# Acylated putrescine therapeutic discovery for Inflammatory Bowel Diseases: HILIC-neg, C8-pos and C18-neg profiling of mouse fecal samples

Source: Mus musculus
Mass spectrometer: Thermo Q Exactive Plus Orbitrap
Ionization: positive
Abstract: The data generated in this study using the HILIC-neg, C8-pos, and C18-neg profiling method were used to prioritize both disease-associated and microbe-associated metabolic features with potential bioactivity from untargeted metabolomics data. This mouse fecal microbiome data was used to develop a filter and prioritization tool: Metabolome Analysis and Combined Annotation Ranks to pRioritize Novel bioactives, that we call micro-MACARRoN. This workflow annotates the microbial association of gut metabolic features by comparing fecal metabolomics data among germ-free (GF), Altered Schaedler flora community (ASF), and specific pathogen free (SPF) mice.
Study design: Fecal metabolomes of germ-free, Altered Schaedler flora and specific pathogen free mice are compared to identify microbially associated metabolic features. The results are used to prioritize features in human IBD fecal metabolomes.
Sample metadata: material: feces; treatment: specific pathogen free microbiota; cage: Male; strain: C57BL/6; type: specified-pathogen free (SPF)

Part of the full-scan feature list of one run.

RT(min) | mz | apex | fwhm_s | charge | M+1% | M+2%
0.35 | 449.154 | 8.9e5 | 14 | - | - | -
0.50 | 237.075 | 7.9e5 | 14 | 1 | 5 | -
0.52 | 238.067 | 3.4e5 | 14 | - | - | -
0.57 | 348.126 | 2.6e5 | 5 | - | - | -
0.57 | 252.045 | 1.3e6 | 2 | 1 | 11 | 8
0.58 | 319.150 | 6.3e5 | 2 | 1 | 13 | -
0.58 | 333.165 | 4.8e5 | 4 | 1 | 17 | -
0.58 | 717.185 | 3.1e5 | 2 | 1 | 31 | -
0.58 | 276.084 | 1.4e6 | 2 | - | - | -
0.58 | 585.143 | 1.0e6 | 2 | 1 | 24 | 9
0.58 | 303.155 | 8.0e5 | 2 | 1 | 16 | -
0.58 | 258.074 | 3.4e5 | 2 | - | - | -
0.59 | 296.066 | 1.3e6 | 2 | 1 | 8 | -
0.59 | 301.150 | 8.6e5 | 4 | 1 | 11 | -
0.59 | 330.095 | 3.8e5 | 2 | - | - | -
0.59 | 701.211 | 3.6e5 | 4 | 1 | 30 | -
0.59 | 696.256 | 3.0e5 | 5 | 1 | 28 | -
0.59 | 254.113 | 2.7e5 | 5 | - | - | -
0.59 | 287.117 | 2.6e5 | 4 | - | - | -
0.59 | 393.079 | 2.5e5 | 1 | - | - | -
0.59 | 432.171 | 1.2e6 | 4 | 1 | 16 | -
0.59 | 522.203 | 9.0e5 | 4 | 1 | 25 | -
0.59 | 569.169 | 8.5e5 | 5 | 1 | 23 | -
0.59 | 527.158 | 7.1e5 | 3 | 1 | 21 | -
0.59 | 564.214 | 6.6e5 | 5 | 1 | 25 | -
0.59 | 378.176 | 3.2e5 | 6 | 1 | 16 | -
0.59 | 308.134 | 2.5e5 | 7 | - | - | -
0.60 | 237.135 | 5.8e5 | 5 | - | - | -
0.60 | 365.105 | 5.1e5 | 5 | - | - | -
0.60 | 266.095 | 4.9e5 | 4 | - | - | -
0.60 | 378.200 | 4.8e5 | 4 | - | - | -
0.60 | 242.101 | 4.6e5 | 11 | - | - | -
0.60 | 360.150 | 3.5e5 | 4 | - | - | -
0.60 | 299.121 | 3.0e5 | 4 | - | - | -
0.60 | 416.135 | 2.9e5 | 2 | - | - | -
0.60 | 332.132 | 2.9e5 | 6 | - | - | -
0.60 | 282.049 | 2.5e5 | 4 | - | - | -
0.60 | 302.121 | 3.4e5 | 5 | - | - | -
0.60 | 389.192 | 3.2e5 | 5 | - | - | -
0.60 | 381.079 | 3.0e5 | 5 | - | - | -
0.61 | 255.134 | 8.2e5 | 10 | - | - | -
0.61 | 406.132 | 7.7e5 | 5 | - | - | -
0.61 | 383.116 | 7.7e5 | 5 | 1 | 17 | -
0.61 | 422.106 | 7.6e5 | 4 | - | - | -
0.61 | 300.129 | 7.2e5 | 5 | - | - | -
0.61 | 327.116 | 4.3e5 | 5 | - | - | -
0.61 | 314.121 | 4.1e5 | 5 | - | - | -
0.61 | 371.181 | 3.6e5 | 9 | - | - | -
0.61 | 494.178 | 3.3e5 | 3 | - | - | -
0.61 | 266.075 | 3.1e5 | 5 | - | - | -
0.61 | 363.069 | 2.8e5 | 5 | - | - | -
0.61 | 373.197 | 2.6e5 | 6 | - | - | -
0.61 | 327.095 | 1.4e6 | 4 | 1 | 17 | -
0.61 | 393.169 | 8.8e5 | 4 | 1 | 25 | 14
0.61 | 277.089 | 8.0e5 | 5 | - | - | -
0.61 | 239.139 | 6.9e5 | 10 | - | - | -
0.61 | 259.129 | 5.7e5 | 6 | - | - | -
0.61 | 282.181 | 4.8e5 | 5 | - | - | -
0.61 | 246.134 | 4.6e5 | 8 | - | - | -
0.61 | 310.128 | 4.3e5 | 5 | - | - | -
0.61 | 257.150 | 4.1e5 | 9 | - | - | -
0.61 | 254.102 | 4.0e5 | 8 | - | - | -
0.61 | 280.202 | 4.0e5 | 4 | - | - | -
0.61 | 253.118 | 3.8e5 | 8 | - | - | -
0.61 | 343.186 | 3.6e5 | 10 | - | - | -
0.61 | 312.144 | 3.5e5 | 8 | - | - | -
0.61 | 248.149 | 3.5e5 | 5 | - | - | -
0.61 | 301.176 | 3.2e5 | 5 | - | - | -
0.61 | 287.160 | 3.1e5 | 6 | - | - | -
0.61 | 272.113 | 3.0e5 | 7 | - | - | -
0.61 | 293.063 | 3.0e5 | 6 | - | - | -
0.61 | 447.159 | 2.9e5 | 5 | - | - | -
0.61 | 234.099 | 2.9e5 | 6 | - | - | -
0.61 | 292.165 | 2.6e5 | 6 | - | - | -
0.61 | 266.186 | 1.4e6 | 5 | 1 | 15 | -
0.61 | 354.155 | 7.8e5 | 5 | 1 | 17 | -
0.61 | 299.160 | 7.0e5 | 5 | - | - | -
0.61 | 428.149 | 6.5e5 | 4 | 1 | 21 | -
0.61 | 333.144 | 5.9e5 | 8 | - | - | -
0.61 | 271.165 | 5.8e5 | 4 | - | - | -
0.61 | 226.108 | 4.6e5 | 7 | - | - | -
0.61 | 254.186 | 4.2e5 | 4 | - | - | -
0.61 | 230.186 | 4.2e5 | 4 | - | - | -
0.61 | 355.187 | 3.7e5 | 9 | - | - | -
0.61 | 245.150 | 3.6e5 | 8 | - | - | -
0.61 | 245.161 | 3.2e5 | 5 | - | - | -
0.61 | 312.105 | 3.0e5 | 5 | - | - | -
0.61 | 359.265 | 2.9e5 | 5 | - | - | -
0.61 | 370.197 | 2.6e5 | 6 | - | - | -
0.62 | 398.229 | 1.5e6 | 5 | - | - | -
0.62 | 267.134 | 1.4e6 | 5 | 1 | 16 | -
0.62 | 269.150 | 1.2e6 | 5 | 1 | 15 | -
0.62 | 284.197 | 1.2e6 | 7 | 1 | 17 | -
0.62 | 287.143 | 8.6e5 | 4 | 1 | 27 | -
0.62 | 281.186 | 8.1e5 | 5 | - | - | -
0.62 | 253.155 | 7.5e5 | 8 | - | - | -
0.62 | 313.176 | 6.8e5 | 5 | - | - | -
0.62 | 353.171 | 5.5e5 | 7 | - | - | -
0.62 | 270.181 | 4.4e5 | 5 | - | - | -
0.62 | 319.166 | 3.7e5 | 8 | - | - | -
0.62 | 329.171 | 3.6e5 | 5 | - | - | -
0.62 | 241.155 | 3.6e5 | 7 | - | - | -
0.62 | 314.160 | 3.6e5 | 8 | - | - | -
0.62 | 494.210 | 3.5e5 | 4 | - | - | -
0.62 | 347.160 | 3.5e5 | 8 | - | - | -
0.62 | 330.155 | 2.8e5 | 8 | - | - | -
0.62 | 409.197 | 2.8e5 | 7 | - | - | -
0.62 | 258.095 | 2.7e5 | 5 | - | - | -
0.62 | 297.085 | 2.5e5 | 5 | - | - | -
0.62 | 326.208 | 1.2e6 | 8 | 1 | 20 | -
0.62 | 225.123 | 1.1e6 | 9 | 1 | 14 | -
0.62 | 354.202 | 1.1e6 | 8 | - | - | -
0.62 | 289.139 | 1.0e6 | 6 | - | - | -
0.62 | 271.140 | 1.0e6 | 7 | - | - | -
0.62 | 317.150 | 1.0e6 | 6 | 1 | 28 | -
0.62 | 240.123 | 8.8e5 | 6 | - | - | -
0.62 | 281.111 | 8.2e5 | 4 | - | - | -
0.62 | 294.181 | 6.6e5 | 7 | 1 | 16 | -
0.62 | 337.176 | 6.2e5 | 7 | - | - | -
0.62 | 283.165 | 6.1e5 | 5 | - | - | -
0.62 | 273.144 | 5.4e5 | 9 | - | - | -
0.62 | 285.144 | 5.1e5 | 8 | - | - | -
0.62 | 311.197 | 5.1e5 | 5 | - | - | -
0.62 | 304.166 | 4.7e5 | 7 | - | - | -
0.62 | 334.176 | 4.4e5 | 8 | - | - | -
0.62 | 237.124 | 4.2e5 | 8 | - | - | -
0.62 | 347.094 | 4.2e5 | 6 | - | - | -
0.62 | 265.191 | 4.1e5 | 3 | - | - | -
0.62 | 377.174 | 4.1e5 | 4 | - | - | -
0.62 | 280.166 | 3.9e5 | 7 | - | - | -
0.62 | 315.171 | 3.7e5 | 3 | - | - | -
0.62 | 509.276 | 3.6e5 | 6 | - | - | -
0.62 | 396.213 | 3.5e5 | 8 | - | - | -
0.62 | 331.100 | 3.5e5 | 4 | - | - | -
0.62 | 223.144 | 3.4e5 | 8 | - | - | -
0.62 | 340.223 | 3.4e5 | 8 | - | - | -
0.62 | 291.134 | 3.4e5 | 8 | - | - | -
0.62 | 327.192 | 3.3e5 | 8 | - | - | -
0.62 | 256.118 | 3.2e5 | 8 | - | - | -
0.62 | 297.181 | 3.2e5 | 8 | - | - | -
0.62 | 283.140 | 3.1e5 | 6 | - | - | -
0.62 | 296.149 | 3.0e5 | 8 | - | - | -
0.62 | 284.150 | 2.9e5 | 8 | - | - | -
0.63 | 237.084 | 9.8e5 | 5 | - | - | -
0.63 | 241.118 | 5.1e5 | 7 | - | - | -
0.63 | 277.068 | 4.7e5 | 5 | - | - | -
0.63 | 230.139 | 4.5e5 | 5 | - | - | -
0.63 | 300.144 | 4.1e5 | 9 | - | - | -
0.63 | 228.084 | 5.7e5 | 4 | - | - | -
0.64 | 295.127 | 1.0e6 | 5 | - | - | -
0.64 | 231.084 | 9.3e5 | 4 | - | - | -
0.64 | 309.200 | 6.4e5 | 7 | - | - | -
0.64 | 307.090 | 3.4e5 | 4 | - | - | -
0.64 | 307.044 | 6.4e5 | 4 | - | - | -
0.64 | 291.049 | 3.9e5 | 4 | - | - | -
0.64 | 238.108 | 3.2e5 | 8 | - | - | -
0.64 | 399.232 | 2.8e5 | 4 | - | - | -
0.64 | 300.105 | 2.6e5 | 6 | - | - | -
0.65 | 291.070 | 4.6e5 | 4 | - | - | -
0.65 | 229.118 | 2.9e5 | 9 | - | - | -
0.65 | 232.118 | 2.6e5 | 6 | - | - | -
0.65 | 252.084 | 7.9e5 | 4 | - | - | -
0.65 | 230.103 | 6.0e5 | 5 | - | - | -
0.65 | 291.095 | 4.6e5 | 4 | - | - | -
0.65 | 289.090 | 2.9e5 | 4 | - | - | -
0.65 | 270.095 | 3.2e5 | 4 | - | - | -
0.65 | 255.145 | 2.6e5 | 5 | - | - | -
0.66 | 269.113 | 6.5e5 | 5 | - | - | -
0.66 | 275.075 | 3.6e5 | 4 | - | - | -
0.66 | 285.156 | 3.4e5 | 8 | - | - | -
0.66 | 319.129 | 1.4e6 | 6 | 1 | 19 | -
0.66 | 268.117 | 4.1e5 | 9 | - | - | -
0.66 | 251.101 | 2.6e5 | 6 | - | - | -
0.66 | 310.138 | 2.6e5 | 3 | - | - | -
0.67 | 253.166 | 4.4e5 | 5 | - | - | -
0.67 | 293.111 | 2.9e5 | 4 | - | - | -
0.67 | 265.080 | 2.6e5 | 2 | - | - | -
0.68 | 475.256 | 4.8e5 | 5 | - | - | -
0.68 | 439.164 | 9.4e5 | 5 | - | - | -
0.68 | 382.234 | 3.6e5 | 8 | - | - | -
0.69 | 322.213 | 1.1e6 | 4 | 1 | 21 | -
0.69 | 493.282 | 9.6e5 | 4 | - | - | -
0.69 | 270.134 | 6.0e5 | 7 | - | - | -
0.69 | 293.150 | 4.8e5 | 4 | - | - | -
0.69 | 235.144 | 4.5e5 | 7 | - | - | -
0.69 | 233.150 | 3.9e5 | 3 | - | - | -
0.69 | 277.155 | 3.5e5 | 4 | - | - | -
0.69 | 327.155 | 3.0e5 | 9 | - | - | -
0.69 | 534.282 | 2.8e5 | 1 | - | - | -
0.69 | 294.134 | 2.7e5 | 5 | - | - | -
0.69 | 334.091 | 2.7e5 | 6 | - | - | -
0.69 | 391.187 | 2.7e5 | 8 | - | - | -
0.69 | 221.165 | 2.6e5 | 4 | - | - | -
0.69 | 271.129 | 2.6e5 | 8 | - | - | -
0.69 | 359.164 | 1.5e6 | 4 | 1 | 29 | -
0.69 | 232.155 | 1.1e6 | 4 | - | - | -
0.69 | 520.334 | 7.9e5 | 3 | - | - | -
0.69 | 244.118 | 7.6e5 | 8 | - | - | -
0.69 | 306.182 | 6.9e5 | 4 | - | - | -
0.69 | 432.281 | 6.7e5 | 3 | - | - | -
0.69 | 336.192 | 6.6e5 | 8 | - | - | -
0.69 | 364.223 | 5.9e5 | 4 | - | - | -
0.69 | 360.192 | 5.4e5 | 3 | - | - | -
0.69 | 281.092 | 5.1e5 | 5 | - | - | -
0.69 | 237.160 | 5.1e5 | 8 | - | - | -
0.69 | 300.202 | 4.5e5 | 3 | - | - | -
0.69 | 279.171 | 4.3e5 | 4 | - | - | -
0.69 | 366.202 | 4.3e5 | 8 | - | - | -
0.69 | 317.113 | 4.3e5 | 6 | - | - | -
0.69 | 344.198 | 4.1e5 | 4 | - | - | -
0.69 | 359.229 | 4.0e5 | 3 | - | - | -
0.69 | 254.139 | 3.6e5 | 7 | - | - | -
0.69 | 293.186 | 3.6e5 | 4 | - | - | -
0.69 | 260.161 | 3.6e5 | 3 | - | - | -
0.69 | 329.152 | 3.5e5 | 3 | - | - | -
0.69 | 354.184 | 2.9e5 | 3 | - | - | -
0.69 | 282.134 | 2.8e5 | 4 | - | - | -
0.69 | 307.140 | 2.8e5 | 5 | - | - | -
0.69 | 233.165 | 2.8e5 | 3 | - | - | -
0.69 | 262.129 | 2.7e5 | 9 | - | - | -
0.69 | 361.175 | 2.6e5 | 9 | - | - | -
0.69 | 235.181 | 2.5e5 | 2 | - | - | -
0.69 | 350.244 | 2.5e5 | 3 | - | - | -
0.69 | 266.139 | 2.5e5 | 8 | - | - | -
0.69 | 278.233 | 1.3e6 | 3 | - | - | -
0.69 | 297.145 | 1.3e6 | 4 | 1 | 17 | -
0.69 | 303.134 | 1.2e6 | 4 | 1 | 23 | -
0.69 | 269.132 | 1.2e6 | 3 | - | - | -
0.69 | 320.197 | 8.2e5 | 4 | - | - | -
0.69 | 452.193 | 8.2e5 | 3 | - | - | -
0.69 | 350.207 | 7.8e5 | 4 | - | - | -
0.69 | 368.218 | 7.3e5 | 8 | - | - | -
0.69 | 362.208 | 7.3e5 | 4 | - | - | -
0.69 | 246.170 | 7.2e5 | 4 | - | - | -
0.69 | 239.149 | 7.0e5 | 4 | - | - | -
0.69 | 260.222 | 7.0e5 | 3 | - | - | -
0.69 | 388.254 | 6.2e5 | 3 | - | - | -
0.69 | 319.202 | 6.1e5 | 4 | - | - | -
0.69 | 339.155 | 5.6e5 | 3 | - | - | -
0.69 | 325.176 | 5.5e5 | 8 | - | - | -
0.69 | 380.218 | 5.2e5 | 4 | - | - | -
0.69 | 346.213 | 4.9e5 | 3 | - | - | -
0.69 | 336.228 | 4.8e5 | 3 | - | - | -
0.69 | 267.113 | 4.7e5 | 3 | - | - | -
0.69 | 228.069 | 4.5e5 | 4 | - | - | -
0.69 | 341.208 | 4.5e5 | 3 | - | - | -
0.69 | 265.155 | 4.4e5 | 8 | - | - | -
0.69 | 284.111 | 4.2e5 | 7 | - | - | -
0.69 | 300.192 | 4.2e5 | 3 | - | - | -
0.69 | 264.171 | 4.2e5 | 3 | - | - | -
0.69 | 296.160 | 4.0e5 | 4 | - | - | -
0.69 | 541.339 | 4.0e5 | 4 | - | - | -
0.69 | 344.228 | 4.0e5 | 3 | - | - | -
0.69 | 342.213 | 3.6e5 | 4 | - | - | -
0.69 | 352.187 | 3.6e5 | 5 | - | - | -
0.69 | 446.261 | 3.5e5 | 4 | - | - | -
0.69 | 336.145 | 3.5e5 | 4 | - | - | -
0.69 | 386.239 | 3.5e5 | 3 | - | - | -
0.69 | 341.152 | 3.5e5 | 4 | - | - | -
0.69 | 324.144 | 3.5e5 | 5 | - | - | -
0.69 | 236.092 | 3.4e5 | 7 | - | - | -
0.69 | 474.292 | 3.4e5 | 4 | - | - | -
0.69 | 384.193 | 3.4e5 | 3 | - | - | -
0.69 | 346.176 | 3.4e5 | 4 | - | - | -
0.69 | 510.234 | 3.4e5 | 2 | - | - | -
0.69 | 383.182 | 3.3e5 | 4 | - | - | -
0.69 | 398.208 | 3.3e5 | 4 | - | - | -
0.69 | 228.123 | 3.3e5 | 9 | - | - | -
0.69 | 301.156 | 3.2e5 | 3 | - | - | -
0.69 | 289.155 | 3.2e5 | 4 | - | - | -
0.69 | 348.202 | 3.2e5 | 5 | - | - | -
0.69 | 313.140 | 3.1e5 | 3 | - | - | -
0.69 | 343.198 | 3.1e5 | 3 | - | - | -
0.69 | 285.127 | 3.0e5 | 4 | - | - | -
0.69 | 402.236 | 3.0e5 | 3 | - | - | -
0.69 | 316.223 | 3.0e5 | 3 | - | - | -
0.69 | 271.108 | 2.9e5 | 4 | - | - | -
0.69 | 318.182 | 2.9e5 | 4 | - | - | -
0.69 | 515.286 | 2.8e5 | 3 | - | - | -
0.69 | 339.192 | 2.8e5 | 4 | - | - | -
0.69 | 382.198 | 2.8e5 | 2 | - | - | -
0.69 | 460.278 | 2.8e5 | 2 | - | - | -
0.69 | 584.358 | 2.8e5 | 3 | - | - | -
0.69 | 368.200 | 2.8e5 | 2 | - | - | -
0.69 | 404.230 | 2.8e5 | 3 | - | - | -
0.69 | 394.197 | 2.8e5 | 5 | - | - | -
0.69 | 345.181 | 2.7e5 | 6 | - | - | -
0.69 | 252.123 | 2.7e5 | 5 | - | - | -
0.69 | 349.139 | 2.7e5 | 4 | - | - | -
0.69 | 278.139 | 2.7e5 | 3 | - | - | -
0.69 | 343.167 | 2.6e5 | 3 | - | - | -
0.69 | 562.344 | 2.6e5 | 3 | - | - | -
0.69 | 339.202 | 2.6e5 | 3 | - | - | -
0.69 | 465.271 | 2.6e5 | 2 | - | - | -
0.69 | 256.191 | 2.6e5 | 4 | - | - | -
0.69 | 406.197 | 2.5e5 | 2 | - | - | -
0.69 | 305.186 | 2.5e5 | 3 | - | - | -
0.70 | 311.160 | 1.5e6 | 4 | 1 | 15 | -
0.70 | 407.229 | 1.5e6 | 3 | 1 | 17 | -
0.70 | 591.320 | 1.4e6 | 3 | 1 | 38 | -
0.70 | 533.326 | 1.3e6 | 3 | 1 | 32 | -
0.70 | 246.207 | 1.3e6 | 3 | - | - | -
0.70 | 480.279 | 1.1e6 | 3 | 1 | 28 | -
0.70 | 292.248 | 1.0e6 | 3 | - | - | -
0.70 | 498.289 | 1.0e6 | 3 | 1 | 39 | -
0.70 | 263.139 | 9.7e5 | 4 | - | - | -
0.70 | 727.352 | 8.8e5 | 2 | 1 | 40 | -
0.70 | 352.223 | 8.6e5 | 3 | - | - | -
0.70 | 394.151 | 8.6e5 | 4 | - | - | -
0.70 | 231.171 | 7.9e5 | 3 | - | - | -
0.70 | 375.192 | 7.7e5 | 7 | 1 | 35 | 56
0.70 | 335.160 | 7.6e5 | 4 | - | - | -
0.70 | 340.187 | 7.6e5 | 4 | - | - | -
0.70 | 321.218 | 7.3e5 | 3 | - | - | -
0.70 | 618.239 | 7.2e5 | 3 | 1 | 37 | -
0.70 | 281.150 | 6.8e5 | 9 | - | - | -
0.70 | 295.166 | 6.8e5 | 5 | - | - | -
0.70 | 476.307 | 6.3e5 | 3 | 1 | 35 | -
0.70 | 302.208 | 6.2e5 | 3 | - | - | -
0.70 | 392.218 | 5.9e5 | 4 | - | - | -
0.70 | 322.176 | 5.6e5 | 8 | - | - | -
0.70 | 443.230 | 5.6e5 | 5 | - | - | -
0.70 | 399.191 | 5.5e5 | 4 | - | - | -
0.70 | 309.182 | 5.5e5 | 3 | - | - | -
0.70 | 597.289 | 5.4e5 | 3 | - | - | -
0.70 | 606.317 | 5.2e5 | 3 | - | - | -
0.70 | 564.360 | 5.2e5 | 3 | - | - | -
0.70 | 531.311 | 5.2e5 | 2 | - | - | -
0.70 | 328.223 | 5.1e5 | 3 | - | - | -
0.70 | 400.255 | 5.0e5 | 3 | - | - | -
0.70 | 434.228 | 4.9e5 | 2 | - | - | -
0.70 | 376.224 | 4.5e5 | 3 | - | - | -
0.70 | 430.266 | 4.4e5 | 3 | - | - | -
0.70 | 326.161 | 4.4e5 | 4 | - | - | -
0.70 | 414.202 | 4.3e5 | 8 | - | - | -
0.70 | 251.176 | 4.2e5 | 7 | - | - | -
0.70 | 342.239 | 4.2e5 | 2 | - | - | -
0.70 | 332.218 | 4.2e5 | 3 | - | - | -
0.70 | 251.139 | 3.9e5 | 9 | - | - | -
0.70 | 366.239 | 3.9e5 | 3 | - | - | -
0.70 | 354.214 | 3.9e5 | 5 | - | - | -
0.70 | 288.192 | 3.8e5 | 3 | - | - | -
0.70 | 274.165 | 3.7e5 | 4 | - | - | -
0.70 | 399.261 | 3.7e5 | 3 | - | - | -
0.70 | 275.139 | 3.6e5 | 3 | - | - | -
0.70 | 303.171 | 3.6e5 | 3 | - | - | -
0.70 | 327.171 | 3.6e5 | 3 | - | - | -
0.70 | 414.235 | 3.5e5 | 3 | - | - | -
0.70 | 409.245 | 3.5e5 | 3 | - | - | -
0.70 | 381.213 | 3.5e5 | 4 | - | - | -
0.70 | 358.259 | 3.5e5 | 3 | - | - | -
0.70 | 338.171 | 3.5e5 | 4 | - | - | -
0.70 | 320.280 | 3.4e5 | 3 | - | - | -
0.70 | 321.145 | 3.4e5 | 5 | - | - | -
0.70 | 342.155 | 3.4e5 | 8 | - | - | -
0.70 | 296.197 | 3.4e5 | 8 | - | - | -
0.70 | 446.228 | 3.4e5 | 3 | - | - | -
0.70 | 365.171 | 3.4e5 | 5 | - | - | -
0.70 | 416.251 | 3.3e5 | 3 | - | - | -
0.70 | 488.307 | 3.3e5 | 3 | - | - | -
0.70 | 606.370 | 3.3e5 | 4 | - | - | -
0.70 | 304.176 | 3.3e5 | 5 | - | - | -
0.70 | 283.108 | 3.3e5 | 4 | - | - | -
0.70 | 357.148 | 3.2e5 | 4 | - | - | -
0.70 | 283.175 | 3.2e5 | 3 | - | - | -
0.70 | 261.124 | 3.1e5 | 4 | - | - | -
0.70 | 223.108 | 3.0e5 | 9 | - | - | -
0.70 | 369.166 | 3.0e5 | 3 | - | - | -
0.70 | 306.134 | 2.9e5 | 5 | - | - | -
0.70 | 388.222 | 2.9e5 | 3 | - | - | -
0.70 | 249.160 | 2.8e5 | 4 | - | - | -
0.70 | 308.160 | 2.8e5 | 4 | - | - | -
0.70 | 423.260 | 2.8e5 | 3 | - | - | -
0.70 | 285.181 | 2.8e5 | 4 | - | - | -
0.70 | 318.264 | 2.7e5 | 2 | - | - | -
0.70 | 416.287 | 2.7e5 | 3 | - | - | -
0.70 | 326.171 | 2.7e5 | 5 | - | - | -
0.70 | 315.155 | 2.6e5 | 8 | - | - | -
0.70 | 376.186 | 2.6e5 | 5 | - | - | -
0.70 | 342.202 | 2.6e5 | 7 | - | - | -
0.70 | 548.296 | 2.6e5 | 2 | - | - | -
0.70 | 231.134 | 2.6e5 | 7 | - | - | -
0.70 | 387.191 | 2.5e5 | 3 | - | - | -
0.70 | 321.181 | 2.5e5 | 6 | - | - | -
0.70 | 518.318 | 2.5e5 | 3 | - | - | -
0.70 | 505.280 | 1.6e6 | 3 | 1 | 22 | -
0.70 | 541.266 | 1.4e6 | 3 | 1 | 34 | -
0.70 | 385.212 | 1.3e6 | 4 | 1 | 29 | -
0.70 | 488.253 | 1.1e6 | 3 | 1 | 26 | -
0.70 | 230.043 | 1.1e6 | 6 | - | - | -
0.70 | 274.238 | 1.0e6 | 3 | - | - | -
0.70 | 310.176 | 1.0e6 | 5 | - | - | -
0.70 | 639.325 | 8.9e5 | 3 | 1 | 38 | -
0.70 | 279.134 | 7.6e5 | 5 | - | - | -
0.70 | 415.186 | 7.3e5 | 5 | 1 | 32 | -
0.70 | 306.264 | 7.2e5 | 3 | - | - | -
0.70 | 267.171 | 7.2e5 | 5 | - | - | -
0.70 | 290.160 | 7.1e5 | 5 | - | - | -
0.70 | 220.118 | 6.8e5 | 5 | - | - | -
0.70 | 229.105 | 6.7e5 | 5 | - | - | -
